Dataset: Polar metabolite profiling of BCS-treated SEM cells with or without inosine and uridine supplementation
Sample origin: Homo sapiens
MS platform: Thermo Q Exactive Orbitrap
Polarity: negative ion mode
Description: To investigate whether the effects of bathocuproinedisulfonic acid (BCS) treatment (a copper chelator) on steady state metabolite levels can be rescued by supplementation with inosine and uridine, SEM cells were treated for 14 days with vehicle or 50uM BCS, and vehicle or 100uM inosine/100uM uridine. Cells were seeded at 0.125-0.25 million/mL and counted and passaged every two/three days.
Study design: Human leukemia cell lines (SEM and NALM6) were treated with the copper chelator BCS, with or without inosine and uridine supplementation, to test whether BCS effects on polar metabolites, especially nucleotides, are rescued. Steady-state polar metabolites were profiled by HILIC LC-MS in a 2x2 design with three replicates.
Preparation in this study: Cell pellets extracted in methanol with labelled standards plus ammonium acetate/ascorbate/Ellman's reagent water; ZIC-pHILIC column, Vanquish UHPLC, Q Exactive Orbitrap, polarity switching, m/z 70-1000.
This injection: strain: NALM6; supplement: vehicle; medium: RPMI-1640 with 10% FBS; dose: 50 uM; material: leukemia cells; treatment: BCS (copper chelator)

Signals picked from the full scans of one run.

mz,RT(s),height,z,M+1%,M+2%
87.885,351,7.8e6,-,-,-
143.000,353,6.2e6,-,-,-
139.991,353,3.1e6,-,-,-
116.073,355,2.0e6,-,-,-
114.057,359,9.1e6,1,9,-
812.923,361,3.8e6,-,-,-
114.057,363,9.7e6,1,9,-
362.993,365,2.2e6,-,-,-
75.009,368,2.7e6,-,-,-
128.037,370,1.6e7,-,-,-
138.987,374,7.9e6,-,-,-
105.020,374,7.1e6,-,-,-
143.000,374,3.6e6,-,-,-
275.022,374,2.8e6,-,-,-
586.993,376,8.5e6,1,24,9
391.033,377,2.4e7,-,-,-
128.037,377,1.6e7,1,6,-
189.022,377,2.1e6,-,-,-
304.036,378,2.5e6,-,-,-
305.032,379,9.9e6,-,-,-
364.991,379,4.6e6,1,18,9
75.009,380,5.2e6,-,-,-
219.032,380,3.1e6,1,10,-
275.041,381,3.2e6,1,13,-
105.020,383,1.6e7,1,3,1
390.037,383,5.4e6,-,-,-
323.062,383,5.3e6,1,15,-
461.074,383,4.9e6,1,17,4
392.036,383,2.8e6,1,28,-
303.036,383,2.5e6,-,-,-
423.058,383,2.0e6,1,16,-
261.061,384,4.4e7,1,10,2
383.047,384,1.3e7,1,14,-
171.031,384,9.1e6,1,7,-
180.068,384,3.9e6,1,10,-
99.009,384,3.1e6,-,-,-
111.010,384,2.9e6,-,-,-
191.021,385,5.2e7,1,6,2
129.021,385,3.2e7,1,5,1
206.031,385,6.6e6,1,6,-
190.095,385,2.1e6,-,-,-
138.987,386,5.5e6,-,-,-
406.043,386,4.8e6,1,16,-
259.046,387,2.1e6,-,-,-
89.024,391,3.7e6,-,-,-
190.037,394,7.3e6,1,7,-
89.024,394,3.4e6,-,-,-
130.016,399,6.4e6,1,5,-
87.009,403,1.9e6,-,-,-
395.063,404,2.0e6,1,15,-
195.052,409,1.1e7,-,-,-
367.069,409,4.4e6,1,12,3
339.074,409,4.2e6,1,10,-
136.035,409,3.7e6,-,-,-
245.043,410,4.9e6,-,-,-
87.009,410,1.9e6,-,-,-
103.004,413,3.9e7,-,-,-
309.063,413,7.6e6,-,-,-
75.009,413,2.2e6,-,-,-
337.058,414,8.3e6,1,12,-
94.981,414,2.7e6,-,-,-
336.061,414,2.0e6,-,-,-
316.991,415,4.5e6,1,11,10
279.053,416,5.5e7,1,8,2
165.041,416,2.9e7,-,-,-
278.056,416,1.4e7,-,-,-
320.998,416,4.8e6,1,8,10
355.052,416,3.9e6,1,14,-
89.024,416,3.6e6,-,-,-
211.002,416,3.2e6,1,9,-
135.031,417,2.3e8,1,5,1
75.009,417,2.7e6,-,-,-
103.004,418,6.4e7,1,3,1
129.021,418,1.0e7,-,-,-
341.018,418,2.3e6,-,-,-
163.026,420,2.3e8,1,6,1
307.048,420,8.8e7,1,10,2
306.052,420,2.2e7,-,-,-
173.010,420,1.5e7,1,7,-
327.057,420,6.8e6,1,11,4
369.013,420,2.0e6,1,14,-
136.035,423,9.4e6,-,-,-
87.009,423,1.9e6,-,-,-
335.043,424,7.7e7,1,11,2
334.047,424,1.9e7,-,-,-
181.073,428,6.1e6,1,8,2
174.042,429,3.4e6,-,-,-
365.993,430,8.1e6,1,14,5
94.981,435,2.8e6,-,-,-
309.046,436,8.7e6,1,14,-
99.009,436,2.2e6,-,-,-
144.008,439,2.5e6,-,-,-
351.038,439,2.2e6,-,-,-
381.048,439,2.0e6,-,-,-
362.041,440,2.2e6,-,-,-
145.009,440,2.0e6,-,-,-
363.038,444,7.6e6,1,14,-
129.021,445,1.2e7,-,-,-
87.009,445,5.0e6,-,-,-
171.008,445,2.5e6,-,-,-
99.009,446,2.7e6,-,-,-
145.009,447,3.5e6,-,-,-
147.020,448,6.3e6,-,-,-
87.009,449,6.0e6,-,-,-
242.080,453,5.8e6,1,9,-
664.119,453,3.0e6,1,27,-
145.061,453,2.6e6,-,-,-
294.069,453,2.2e6,-,-,-
345.027,453,2.1e6,-,-,-
291.036,454,1.6e7,1,12,2
145.015,456,8.5e8,1,6,1
292.072,456,6.9e6,1,10,-
71.014,456,4.2e6,-,-,-
87.009,458,1.1e7,-,-,-
180.992,458,9.0e6,1,7,34
145.010,459,5.8e6,-,-,-
99.009,459,5.0e6,-,-,-
337.041,459,4.4e6,1,13,-
214.997,459,4.0e6,-,-,-
71.014,460,4.2e6,-,-,-
144.969,460,3.0e6,-,-,-
231.051,461,4.0e6,1,11,-
197.809,461,3.6e6,-,-,-
195.812,461,3.0e6,-,-,-
162.840,461,2.4e6,-,-,-
364.057,461,2.4e6,-,-,-
175.017,461,2.2e6,-,-,-
160.843,461,2.1e6,-,-,-
115.005,462,2.8e7,1,6,-
135.031,462,2.2e7,-,-,-
215.033,462,4.6e6,-,-,-
311.062,462,4.4e6,1,11,-
195.052,462,4.0e6,1,8,-
323.062,462,3.8e6,-,-,-
191.021,463,3.7e7,1,8,1
143.000,463,1.4e7,-,-,-
118.052,463,2.1e6,-,-,-
383.047,463,2.0e6,-,-,-
165.041,464,1.9e8,1,6,1
226.997,464,4.1e7,1,6,34
129.021,464,2.6e7,1,6,-
365.053,464,9.4e6,1,14,-
103.004,464,7.6e6,-,-,-
208.986,464,6.7e6,1,9,32
99.009,464,5.6e6,-,-,-
161.010,464,2.9e6,1,10,-
319.048,464,2.4e6,1,15,-
211.002,464,2.3e6,-,-,-
339.074,466,1.9e7,1,12,22
147.031,466,8.7e6,1,7,-
309.063,466,8.2e6,-,-,-
338.078,466,4.8e6,-,-,-
175.018,466,4.3e6,-,-,-
336.062,466,2.6e6,-,-,-
308.067,466,2.4e6,-,-,-
357.067,466,2.0e6,-,-,-
337.058,468,1.0e7,1,12,55
96.970,468,5.3e6,-,-,-
349.058,468,4.7e6,-,-,-
98.967,468,2.3e6,-,-,-
265.056,471,5.0e6,1,11,-
168.014,472,2.6e6,-,-,-
346.056,472,2.0e6,-,-,-
139.986,474,2.3e6,-,-,-
331.072,476,5.4e6,-,-,-
435.078,477,3.2e6,-,-,-
249.025,477,3.2e6,-,-,-
662.103,479,2.4e6,1,28,-
145.063,480,2.3e7,1,5,-
245.030,480,6.2e6,1,9,-
169.015,480,3.3e6,-,-,-
347.043,480,3.1e6,1,11,15
375.038,482,1.2e7,1,12,-
393.048,482,2.3e6,-,-,-
119.036,484,3.4e6,-,-,-
174.963,486,9.8e6,-,-,-
101.025,486,5.0e6,-,-,-
124.009,487,1.1e8,1,3,4
300.039,487,4.7e7,-,-,-
358.046,487,1.1e7,-,-,-
249.022,487,4.4e6,-,-,-
175.017,488,3.5e7,-,-,-
175.015,488,1.5e7,-,-,-
175.013,488,7.3e6,-,-,-
175.009,488,6.8e6,-,-,-
322.021,490,2.8e6,-,-,-
302.035,491,2.2e6,-,-,-
174.018,492,1.5e7,-,-,-
301.043,492,4.5e6,-,-,-
175.018,493,3.8e7,-,-,-
87.009,493,3.0e7,-,-,-
175.089,493,1.4e7,-,-,-
71.014,493,6.6e6,-,-,-
353.993,493,2.1e6,-,-,-
351.057,494,1.6e8,1,15,3
359.043,494,4.5e7,1,14,-
113.026,494,8.3e6,-,-,-
143.000,494,6.8e6,-,-,-
391.033,494,4.3e6,-,-,-
86.001,494,3.8e6,-,-,-
375.003,494,2.2e6,-,-,-
175.030,495,5.2e7,-,-,-
174.964,495,1.8e7,1,7,-
175.039,495,1.1e7,-,-,-
373.039,495,1.0e7,-,-,-
157.015,495,2.1e6,-,-,-
176.023,497,7.8e6,-,-,-
112.989,497,6.1e6,-,-,-
169.993,497,3.1e6,-,-,-
175.026,498,5.4e9,1,7,1
115.005,498,1.3e8,1,5,1
71.014,498,6.6e6,-,-,-
85.029,498,3.2e6,-,-,-
99.009,499,6.1e6,-,-,-
211.002,499,3.8e6,-,-,-
253.002,499,2.7e6,-,-,-
131.036,499,2.1e6,-,-,-
176.021,500,3.9e6,-,-,-
197.983,500,1.9e6,-,-,-
87.009,502,3.2e7,-,-,-
127.005,503,1.5e7,-,-,-
86.001,505,3.2e6,-,-,-
175.055,505,2.0e6,-,-,-
175.089,506,9.6e6,-,-,-
175.033,507,6.3e7,-,-,-
71.014,508,4.9e6,-,-,-
83.014,509,2.0e6,-,-,-
534.122,510,8.8e6,1,17,-
175.044,510,4.8e6,-,-,-
175.051,510,2.9e6,-,-,-
146.047,513,6.2e7,1,6,1
155.000,513,4.4e6,-,-,-
127.005,514,1.5e7,1,7,-
128.037,514,1.0e7,-,-,-
323.062,514,2.5e6,-,-,-
175.092,514,2.2e6,-,-,-
198.991,515,4.2e6,-,-,-
277.056,516,8.5e6,-,-,-
406.009,516,5.0e6,1,21,-
182.010,516,4.1e6,-,-,-
390.081,516,3.4e6,-,-,-
229.977,516,3.4e6,-,-,-
199.983,516,2.3e6,-,-,-
408.059,517,3.8e6,-,-,-
214.049,517,3.4e6,-,-,-
305.051,517,2.0e6,-,-,-
321.046,519,3.1e6,-,-,-
367.052,521,2.6e7,1,14,-
174.966,521,3.6e6,-,-,-
138.021,521,3.0e6,-,-,-
197.987,522,4.8e7,-,-,-
213.982,522,1.0e7,1,7,4
503.054,524,7.8e7,1,20,7
153.998,524,4.0e7,-,-,-
304.061,524,3.2e7,1,12,4
506.058,524,1.2e7,1,17,8
145.016,524,4.7e6,-,-,-
155.994,524,2.1e6,-,-,-
307.065,525,4.5e6,1,14,-
99.009,526,3.9e6,-,-,-
675.072,527,3.6e6,1,29,15
566.979,527,3.4e6,1,20,-
257.981,527,2.0e6,1,16,-
347.039,529,6.6e7,1,10,4
374.042,529,4.6e6,-,-,-
78.959,529,2.2e6,-,-,-
171.008,530,8.8e7,1,3,-
343.020,530,1.6e7,1,7,-
363.033,530,4.9e6,-,-,-
355.024,530,2.0e6,-,-,-
435.078,534,1.1e7,1,18,5
75.009,534,8.8e6,1,3,-
375.038,536,1.7e7,1,15,4
319.031,536,2.1e6,1,16,-
117.021,538,5.0e6,-,-,-
99.009,539,3.7e6,-,-,-
393.048,541,7.1e6,-,-,-
426.022,544,5.1e6,-,-,-
339.057,546,6.9e6,1,15,3
94.981,546,3.6e6,-,-,-
386.066,546,2.0e6,1,24,-
381.045,546,2.0e6,1,14,-
117.021,547,4.9e7,1,4,1
85.029,548,4.1e6,-,-,-
365.053,548,2.3e6,1,12,-
426.955,550,5.7e6,1,14,8
361.018,552,3.2e6,1,10,-
71.014,552,2.2e6,-,-,-
87.009,553,3.6e7,-,-,-
111.010,553,1.5e7,-,-,-
89.024,553,2.5e6,-,-,-
385.062,555,1.6e7,-,-,-
83.014,556,3.7e6,-,-,-
87.009,557,3.9e7,1,4,-
99.009,557,1.2e7,-,-,-
89.024,557,2.5e6,1,4,6
191.021,559,1.5e8,1,7,1
129.021,559,9.8e7,1,6,1
409.043,559,6.1e7,1,14,3
209.031,559,5.5e7,1,6,2
427.054,559,3.5e7,1,15,4
391.033,559,2.9e7,1,13,3
401.057,559,2.3e7,1,15,4
111.010,559,1.9e7,1,5,2
419.068,559,1.7e7,1,15,4
383.047,559,1.6e7,1,16,-
408.047,559,1.5e7,-,-,-
165.042,559,1.3e7,1,6,1
426.057,559,9.5e6,-,-,-
390.036,559,7.3e6,-,-,-
75.009,559,4.3e6,-,-,-
341.073,559,4.1e6,-,-,-
539.066,559,2.1e6,1,21,-
147.031,560,1.2e8,1,6,1
71.014,560,2.8e6,-,-,-
85.029,561,7.8e6,-,-,-
101.025,562,1.0e7,-,-,-
105.020,562,2.7e6,-,-,-
87.009,563,4.0e7,-,-,-
145.016,563,6.5e6,1,7,13
277.943,565,1.5e7,1,8,8
75.009,567,1.6e7,-,-,-
145.016,567,7.4e6,-,-,-
207.015,568,2.6e7,1,7,3
163.026,568,2.6e7,-,-,-
127.005,568,2.9e6,-,-,-
117.021,569,5.4e6,-,-,-
425.038,570,1.9e7,1,14,-
424.041,570,4.7e6,-,-,-
407.027,571,1.8e7,1,14,-
406.031,571,4.6e6,-,-,-
259.022,577,3.1e6,1,8,5
96.970,581,8.3e6,-,-,-
94.981,584,3.8e6,-,-,-
99.009,585,2.9e6,-,-,-
395.027,586,6.4e6,1,14,5
105.020,587,9.4e6,-,-,-
133.016,589,6.8e7,1,5,1
377.017,589,6.0e6,1,13,2
333.027,589,5.2e6,1,11,3
351.038,589,4.9e6,1,12,3
177.005,589,2.1e6,1,8,-
115.005,590,7.6e6,1,5,-
319.012,590,5.1e6,1,11,3
111.010,590,4.7e6,-,-,-
275.021,590,3.5e6,1,9,-
363.002,590,2.0e6,1,13,-
179.057,591,2.2e7,1,7,1
349.022,591,8.2e6,1,13,3
168.992,592,2.3e6,-,-,-
348.026,592,1.9e6,-,-,-
392.016,596,2.7e6,-,-,-
393.012,597,1.1e7,1,12,3
170.995,597,3.4e6,1,9,-
99.009,597,2.7e6,-,-,-
135.025,601,2.2e6,-,-,-
423.022,604,2.5e8,1,14,4
422.026,604,6.3e7,-,-,-
117.021,605,2.9e6,-,-,-
135.031,606,5.2e8,1,5,1
207.015,606,1.3e8,1,7,2
415.037,606,4.6e6,-,-,-
437.019,606,3.3e6,1,15,-
75.009,607,4.4e6,-,-,-
456.993,608,3.6e6,1,16,-
135.036,608,3.0e6,-,-,-
89.024,608,2.5e6,-,-,-
137.036,610,4.6e6,1,4,-
735.982,610,4.1e6,1,33,-
505.988,613,2.4e7,1,14,3
527.957,614,6.9e6,1,24,16
263.475,614,6.3e6,2,22,-
426.021,614,2.6e6,-,-,-
380.064,616,3.0e6,1,15,-
379.033,620,1.3e7,1,14,4
378.036,620,3.2e6,-,-,-
362.041,621,2.4e6,-,-,-
132.032,623,1.8e7,1,4,1
175.037,623,1.6e7,1,6,2
363.038,623,9.7e6,-,-,-
94.981,629,4.1e6,-,-,-
129.021,630,4.1e6,-,-,-
468.066,633,3.3e6,1,15,4
128.037,634,2.0e6,-,-,-
94.981,636,4.2e6,-,-,-
119.000,637,9.1e6,1,4,1
335.006,639,8.1e6,1,10,3
334.010,640,2.0e6,-,-,-
136.035,644,5.0e6,-,-,-
129.021,646,3.6e6,-,-,-
94.981,647,4.3e6,-,-,-
88.988,653,8.4e6,-,-,-
335.043,653,7.2e6,-,-,-
425.038,654,1.4e7,1,14,3
267.036,654,3.5e6,1,8,2
424.041,654,3.4e6,-,-,-
88.988,656,3.3e7,-,-,-
165.042,656,1.8e7,1,5,1
209.031,656,1.1e7,1,7,2
427.054,657,2.9e6,1,12,4
